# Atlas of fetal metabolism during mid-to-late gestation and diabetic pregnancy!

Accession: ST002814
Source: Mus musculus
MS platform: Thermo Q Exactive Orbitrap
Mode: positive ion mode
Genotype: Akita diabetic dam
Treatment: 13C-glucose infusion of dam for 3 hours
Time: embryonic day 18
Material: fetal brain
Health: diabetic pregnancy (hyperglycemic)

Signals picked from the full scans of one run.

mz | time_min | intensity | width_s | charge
189.1783 | 8.59 | 1.4e4 | 15 | -
241.0476 | 8.64 | 1.8e5 | 19 | -
212.1042 | 8.64 | 1.2e5 | 46 | -
851.0894 | 8.64 | 1.2e5 | 19 | 1
142.0189 | 8.64 | 7.8e4 | 22 | -
890.1227 | 8.64 | 6.4e4 | 16 | -
184.1066 | 8.64 | 6.3e4 | 22 | -
142.0488 | 8.64 | 5.1e4 | 12 | -
212.1363 | 8.64 | 4.8e4 | 12 | -
422.2220 | 8.64 | 4.1e4 | 16 | -
283.2808 | 8.64 | 4.1e4 | 106 | -
494.0787 | 8.64 | 3.8e4 | 12 | -
382.1324 | 8.64 | 3.1e4 | 28 | -
214.0134 | 8.64 | 2.0e4 | 50 | -
207.1233 | 8.64 | 1.8e4 | 170 | -
385.0567 | 8.64 | 1.8e4 | 19 | -
284.0783 | 8.64 | 1.8e4 | 16 | -
220.9986 | 8.64 | 1.8e4 | 19 | -
332.1838 | 8.64 | 1.7e4 | 103 | -
174.1120 | 8.64 | 1.6e4 | 31 | -
325.1417 | 8.64 | 1.4e4 | 31 | -
235.0914 | 8.69 | 6.5e4 | 34 | -
271.1037 | 8.69 | 6.1e4 | 40 | -
280.2620 | 8.69 | 4.8e4 | 71 | -
992.1093 | 8.69 | 4.7e4 | 16 | -
719.0741 | 8.69 | 4.0e4 | 12 | -
380.1561 | 8.69 | 3.3e4 | 31 | -
449.1079 | 8.69 | 3.3e4 | 28 | -
246.0478 | 8.69 | 3.0e4 | 16 | -
205.0214 | 8.69 | 2.7e4 | 22 | -
262.0250 | 8.69 | 2.3e4 | 19 | -
382.0657 | 8.69 | 2.3e4 | 12 | -
128.0701 | 8.69 | 1.6e4 | 16 | -
270.1469 | 8.69 | 1.4e4 | 22 | -
142.0315 | 8.74 | 1.7e5 | 22 | -
110.0711 | 8.74 | 1.6e5 | 71 | -
142.0211 | 8.74 | 1.4e5 | 19 | -
220.0025 | 8.74 | 1.4e5 | 28 | -
847.1176 | 8.74 | 1.1e5 | 13 | -
142.0705 | 8.74 | 9.6e4 | 25 | -
143.0229 | 8.74 | 9.0e4 | 25 | -
142.0144 | 8.74 | 7.1e4 | 13 | -
142.0332 | 8.74 | 7.0e4 | 25 | -
466.0183 | 8.74 | 6.7e4 | 19 | -
587.0647 | 8.74 | 6.6e4 | 19 | -
635.5900 | 8.74 | 6.5e4 | 13 | -
319.1594 | 8.74 | 6.4e4 | 19 | -
776.6082 | 8.74 | 6.3e4 | 13 | -
494.1306 | 8.74 | 6.2e4 | 22 | -
576.0711 | 8.74 | 5.4e4 | 13 | -
646.5799 | 8.74 | 5.3e4 | 13 | -
157.0732 | 8.74 | 5.2e4 | 59 | -
146.1644 | 8.74 | 4.6e4 | 16 | -
142.0351 | 8.74 | 4.0e4 | 16 | -
728.0813 | 8.74 | 3.4e4 | 13 | -
469.1034 | 8.74 | 3.2e4 | 25 | -
607.0367 | 8.74 | 3.0e4 | 16 | -
312.1299 | 8.74 | 2.8e4 | 13 | -
142.0117 | 8.74 | 2.7e4 | 19 | -
311.1705 | 8.74 | 2.6e4 | 16 | -
179.9815 | 8.74 | 2.6e4 | 40 | -
335.1018 | 8.74 | 1.9e4 | 19 | -
730.0423 | 8.74 | 1.8e4 | 13 | -
284.0407 | 8.74 | 1.7e4 | 13 | -
276.1540 | 8.80 | 1.9e5 | 16 | 1
305.0257 | 8.80 | 1.8e5 | 28 | -
446.0443 | 8.80 | 1.4e5 | 19 | -
142.0084 | 8.80 | 1.0e5 | 34 | -
343.0104 | 8.80 | 7.0e4 | 22 | -
141.9819 | 8.80 | 5.6e4 | 28 | -
232.1392 | 8.80 | 5.4e4 | 13 | -
156.0967 | 8.80 | 3.9e4 | 37 | -
490.0708 | 8.80 | 3.5e4 | 19 | -
290.1442 | 8.80 | 2.9e4 | 13 | -
204.1334 | 8.80 | 2.5e4 | 16 | -
191.1382 | 8.80 | 2.3e4 | 16 | -
209.0583 | 8.80 | 2.1e4 | 25 | -
142.1605 | 8.80 | 2.0e4 | 16 | -
364.0919 | 8.80 | 1.9e4 | 13 | -
217.0808 | 8.80 | 1.8e4 | 34 | -
236.0723 | 8.80 | 1.5e4 | 28 | -
349.0525 | 8.85 | 1.5e5 | 19 | 1
233.1484 | 8.85 | 8.6e4 | 19 | -
219.1329 | 8.85 | 4.4e4 | 22 | -
304.1596 | 8.85 | 3.8e4 | 22 | -
327.0065 | 8.85 | 3.5e4 | 138 | -
156.0694 | 8.85 | 3.2e4 | 56 | -
409.1197 | 8.85 | 2.9e4 | 16 | -
262.1378 | 8.85 | 2.8e4 | 25 | -
305.1073 | 8.85 | 2.4e4 | 22 | -
235.0792 | 8.85 | 2.1e4 | 71 | -
245.0885 | 8.85 | 2.1e4 | 22 | -
136.0963 | 8.85 | 1.7e4 | 25 | -
663.0574 | 8.90 | 7.2e4 | 12 | -
247.1388 | 8.90 | 5.7e4 | 22 | -
205.0340 | 8.90 | 4.6e4 | 37 | -
277.0949 | 8.90 | 3.9e4 | 28 | -
545.9839 | 8.90 | 3.4e4 | 12 | -
559.1548 | 8.90 | 2.6e4 | 53 | -
150.0577 | 8.90 | 2.4e4 | 56 | -
335.0717 | 8.95 | 1.3e5 | 22 | -
639.1212 | 8.95 | 9.7e4 | 19 | 1
221.0757 | 8.95 | 8.6e4 | 28 | -
465.0758 | 8.95 | 6.8e4 | 19 | -
422.9763 | 8.95 | 4.1e4 | 15 | -
476.0905 | 8.95 | 4.1e4 | 19 | -
522.0389 | 8.95 | 3.9e4 | 12 | -
535.1438 | 8.95 | 3.1e4 | 12 | -
403.0019 | 8.95 | 2.6e4 | 12 | -
213.1327 | 8.95 | 1.4e4 | 19 | -
150.0665 | 9.00 | 1.9e5 | 34 | -
233.1119 | 9.00 | 1.1e5 | 19 | -
522.2004 | 9.00 | 8.3e4 | 28 | -
248.0864 | 9.00 | 6.9e4 | 25 | -
543.0725 | 9.00 | 5.6e4 | 19 | -
212.0772 | 9.00 | 4.6e4 | 119 | -
212.0533 | 9.00 | 4.4e4 | 28 | -
308.0711 | 9.00 | 3.3e4 | 34 | -
646.1917 | 9.00 | 2.9e4 | 15 | -
549.5079 | 9.00 | 2.9e4 | 34 | -
261.9838 | 9.00 | 2.7e4 | 25 | -
212.0313 | 9.00 | 2.7e4 | 12 | -
304.0775 | 9.00 | 2.6e4 | 19 | -
179.0477 | 9.00 | 2.6e4 | 78 | -
329.1550 | 9.00 | 2.3e4 | 15 | -
381.0204 | 9.00 | 2.1e4 | 12 | -
291.1105 | 9.00 | 2.1e4 | 12 | -
190.1178 | 9.00 | 1.9e4 | 15 | -
186.1593 | 9.00 | 1.6e4 | 12 | -
212.0834 | 9.05 | 1.9e5 | 138 | -
212.0614 | 9.05 | 1.9e5 | 94 | -
588.0838 | 9.05 | 1.5e5 | 15 | -
212.1040 | 9.05 | 1.4e5 | 31 | -
205.0810 | 9.05 | 1.3e5 | 19 | -
389.1296 | 9.05 | 1.2e5 | 22 | 1
285.1194 | 9.05 | 1.0e5 | 22 | -
706.2229 | 9.05 | 8.7e4 | 40 | -
705.9368 | 9.05 | 7.7e4 | 34 | -
706.5090 | 9.05 | 6.3e4 | 25 | -
618.4464 | 9.05 | 6.1e4 | 34 | -
112.0503 | 9.05 | 5.2e4 | 25 | -
405.0634 | 9.05 | 4.9e4 | 18 | 1
244.0653 | 9.05 | 4.6e4 | 25 | -
299.9684 | 9.05 | 4.6e4 | 19 | -
203.0823 | 9.05 | 4.6e4 | 21 | -
109.0283 | 9.05 | 4.3e4 | 15 | -
457.9233 | 9.05 | 4.2e4 | 18 | -
379.9340 | 9.05 | 4.2e4 | 18 | -
88.1123 | 9.05 | 3.7e4 | 25 | -
549.2850 | 9.05 | 3.3e4 | 28 | 3
408.0741 | 9.05 | 3.3e4 | 18 | -
459.8997 | 9.05 | 3.2e4 | 12 | -
686.0595 | 9.05 | 3.0e4 | 12 | -
156.0555 | 9.05 | 2.5e4 | 43 | -
171.0872 | 9.05 | 2.0e4 | 37 | -
823.7573 | 9.05 | 1.9e4 | 34 | -
346.0391 | 9.05 | 1.9e4 | 28 | -
284.1324 | 9.05 | 1.7e4 | 25 | -
618.0709 | 9.11 | 1.9e5 | 34 | -
212.1248 | 9.11 | 1.4e5 | 12 | -
706.0790 | 9.11 | 1.0e5 | 31 | -
98.9842 | 9.11 | 7.7e4 | 15 | -
617.6949 | 9.11 | 6.9e4 | 37 | -
705.7934 | 9.11 | 4.9e4 | 25 | -
562.1516 | 9.11 | 4.5e4 | 21 | -
181.0699 | 9.11 | 4.5e4 | 15 | -
160.0961 | 9.11 | 4.1e4 | 141 | -
386.1441 | 9.11 | 4.0e4 | 15 | -
207.0046 | 9.11 | 4.0e4 | 18 | -
545.0419 | 9.11 | 3.4e4 | 12 | -
247.0465 | 9.11 | 3.0e4 | 19 | -
140.0101 | 9.11 | 2.9e4 | 12 | -
116.0105 | 9.11 | 2.8e4 | 15 | -
285.0916 | 9.11 | 2.7e4 | 25 | -
193.1326 | 9.11 | 2.5e4 | 224 | -
279.6847 | 9.11 | 2.5e4 | 34 | -
233.0578 | 9.11 | 2.2e4 | 22 | -
76.0396 | 9.11 | 2.1e4 | 25 | -
260.0428 | 9.11 | 2.1e4 | 21 | -
301.0690 | 9.11 | 2.0e4 | 28 | -
210.0602 | 9.11 | 1.8e4 | 40 | -
89.0711 | 9.11 | 1.7e4 | 72 | -
182.0806 | 9.11 | 1.5e4 | 22 | -
481.0778 | 9.11 | 1.4e4 | 15 | -
282.0990 | 9.16 | 6.3e4 | 28 | -
246.0353 | 9.16 | 5.6e4 | 18 | -
257.1479 | 9.16 | 4.5e4 | 141 | -
414.8820 | 9.16 | 4.1e4 | 22 | -
198.0755 | 9.16 | 3.9e4 | 21 | -
311.0990 | 9.16 | 3.5e4 | 40 | -
434.0709 | 9.16 | 3.5e4 | 12 | -
469.0475 | 9.16 | 3.4e4 | 18 | -
433.0678 | 9.16 | 3.3e4 | 12 | -
122.0808 | 9.16 | 3.1e4 | 78 | -
287.0315 | 9.16 | 2.9e4 | 22 | -
304.0582 | 9.16 | 2.6e4 | 22 | -
549.3974 | 9.16 | 2.4e4 | 34 | -
336.8926 | 9.16 | 2.3e4 | 19 | -
707.0933 | 9.16 | 2.2e4 | 12 | -
166.0856 | 9.16 | 2.0e4 | 103 | -
